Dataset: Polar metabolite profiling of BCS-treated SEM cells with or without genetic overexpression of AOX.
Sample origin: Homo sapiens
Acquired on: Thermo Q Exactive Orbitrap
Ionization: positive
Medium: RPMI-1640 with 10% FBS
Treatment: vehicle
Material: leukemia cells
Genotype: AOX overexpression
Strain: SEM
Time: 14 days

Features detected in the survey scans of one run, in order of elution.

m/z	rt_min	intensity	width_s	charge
714.760	18.42	9.7e4	8	-
542.856	18.42	9.6e4	11	-
436.839	18.42	9.0e4	12	-
144.920	18.42	8.5e4	8	-
780.704	18.42	6.2e4	8	-
754.775	18.42	5.9e4	6	-
820.726	18.42	5.6e4	6	-
158.117	18.42	3.8e4	97	-
156.102	18.42	3.5e4	97	-
334.872	18.45	4.6e5	11	-
224.912	18.45	3.3e5	12	-
146.980	18.45	1.8e5	99	-
480.854	18.45	1.5e5	11	-
268.901	18.45	1.5e5	12	-
502.837	18.45	1.3e5	11	-
172.152	18.45	1.1e5	111	-
396.872	18.45	9.1e4	11	-
398.843	18.45	6.5e4	6	-
233.174	18.45	6.5e4	104	-
564.835	18.45	6.1e4	11	-
714.732	18.45	6.0e4	8	-
842.701	18.45	5.3e4	6	-
602.791	18.45	4.3e4	6	-
144.935	18.45	4.1e4	8	-
478.792	18.47	2.9e5	8	-
584.755	18.47	1.6e5	6	-
518.785	18.47	1.4e5	9	-
186.918	18.47	1.2e5	14	-
456.810	18.47	1.1e5	9	-
228.909	18.47	8.7e4	14	-
690.714	18.47	8.3e4	6	-
646.754	18.47	7.4e4	6	-
624.744	18.47	6.6e4	6	-
668.736	18.47	6.5e4	8	-
540.794	18.47	6.4e4	8	-
562.773	18.47	6.2e4	6	-
624.771	18.47	6.1e4	6	-
235.153	18.47	5.2e4	98	-
218.895	18.47	3.9e4	6	-
123.080	18.47	3.9e4	100	-
372.827	18.50	5.2e5	9	-
412.820	18.50	3.4e5	9	-
308.855	18.50	1.3e5	11	-
239.148	18.50	1.3e5	119	-
144.922	18.50	1.2e5	12	-
600.729	18.50	1.2e5	8	-
434.828	18.50	1.1e5	9	-
496.829	18.50	1.0e5	8	-
518.810	18.50	7.9e4	8	-
610.178	18.50	6.4e4	105	-
706.689	18.50	6.2e4	6	-
414.818	18.50	6.2e4	8	-
374.825	18.50	6.1e4	9	-
196.937	18.50	6.0e4	11	-
346.848	18.50	5.3e4	6	-
116.107	18.50	5.2e4	100	-
295.210	18.50	5.1e4	98	-
558.825	18.50	4.9e4	8	-
87.091	18.50	4.4e4	50	-
684.706	18.50	4.3e4	6	-
142.086	18.50	3.8e4	100	-
356.278	18.50	3.5e4	94	-
428.794	18.53	2.4e5	9	-
350.846	18.53	2.1e5	11	-
494.766	18.53	1.9e5	9	-
534.759	18.53	1.1e5	8	-
328.864	18.53	9.5e4	9	-
472.784	18.53	9.0e4	8	-
240.886	18.53	9.0e4	9	-
244.883	18.53	8.3e4	11	-
330.007	18.53	7.8e4	103	-
156.945	18.53	6.1e4	22	-
160.893	18.53	5.8e4	12	-
430.791	18.53	5.3e4	8	-
412.845	18.53	4.8e4	6	-
578.747	18.53	4.8e4	6	-
185.153	18.53	4.2e4	97	-
352.844	18.53	3.8e4	6	-
195.137	18.53	3.8e4	95	-
388.802	18.55	3.3e5	9	-
202.892	18.55	1.9e5	11	-
366.819	18.55	1.7e5	11	-
510.740	18.55	1.7e5	8	-
80.953	18.55	1.4e5	15	-
324.828	18.55	1.2e5	9	-
450.802	18.55	1.0e5	8	-
488.758	18.55	8.1e4	12	-
550.733	18.55	8.0e4	6	-
390.799	18.55	7.7e4	9	-
512.802	18.55	7.2e4	8	-
632.674	18.55	5.7e4	6	-
124.087	18.55	5.2e4	98	-
596.784	18.55	4.5e4	6	-
284.875	18.55	4.4e4	6	-
759.212	18.55	4.4e4	42	-
512.738	18.55	3.6e4	6	-
404.775	18.58	2.3e5	11	-
444.768	18.58	1.6e5	8	-
526.714	18.58	1.1e5	9	-
466.775	18.58	9.7e4	9	-
